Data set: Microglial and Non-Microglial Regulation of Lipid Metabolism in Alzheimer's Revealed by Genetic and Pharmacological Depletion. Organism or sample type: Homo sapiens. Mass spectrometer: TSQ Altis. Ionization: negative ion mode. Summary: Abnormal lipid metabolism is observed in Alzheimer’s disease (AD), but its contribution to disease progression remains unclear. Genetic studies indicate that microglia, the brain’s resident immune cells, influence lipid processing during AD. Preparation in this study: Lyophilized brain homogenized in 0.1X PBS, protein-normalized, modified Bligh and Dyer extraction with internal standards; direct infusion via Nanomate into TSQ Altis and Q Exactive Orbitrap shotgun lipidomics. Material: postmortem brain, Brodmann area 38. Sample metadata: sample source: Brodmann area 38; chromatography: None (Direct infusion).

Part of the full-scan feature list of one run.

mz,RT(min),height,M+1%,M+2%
628.2,0.92,1.1e5,-,-
915.6,0.92,8.7e4,86,-
867.1,0.92,7.7e4,-,-
653.5,0.92,6.8e4,-,-
610.5,0.92,6.1e4,-,-
611.4,0.92,6.0e4,-,-
929.4,0.92,5.5e4,-,-
936.7,0.92,4.5e4,-,-
990.1,0.92,4.4e4,-,-
809.6,0.94,1.5e5,-,-
731.5,0.94,9.5e4,-,-
759.6,0.94,9.3e4,-,-
631.4,0.94,8.7e4,-,-
889.6,0.94,8.2e4,-,-
786.1,0.94,7.7e4,-,-
961.1,0.94,6.6e4,-,-
667.1,0.94,6.4e4,-,-
965.6,0.94,5.8e4,-,-
790.6,0.95,2.4e6,-,-
780.6,0.95,2.6e5,54,-
620.2,0.95,1.0e5,-,-
853.6,0.95,8.2e4,-,-
908.6,0.95,7.8e4,-,-
613.2,0.95,7.5e4,-,-
671.5,0.95,5.3e4,-,-
979.0,0.95,4.8e4,-,-
954.4,0.95,4.5e4,-,-
778.6,0.96,9.1e5,-,-
726.5,0.96,2.9e5,-,-
760.5,0.96,1.3e5,-,-
826.6,0.96,1.2e5,-,-
882.5,0.96,1.2e5,-,-
880.7,0.96,9.0e4,-,-
735.2,0.96,8.6e4,-,-
713.6,0.96,8.0e4,-,-
612.0,0.96,8.0e4,-,-
691.2,0.96,6.3e4,-,-
646.5,0.96,6.1e4,-,-
903.7,0.96,5.9e4,-,-
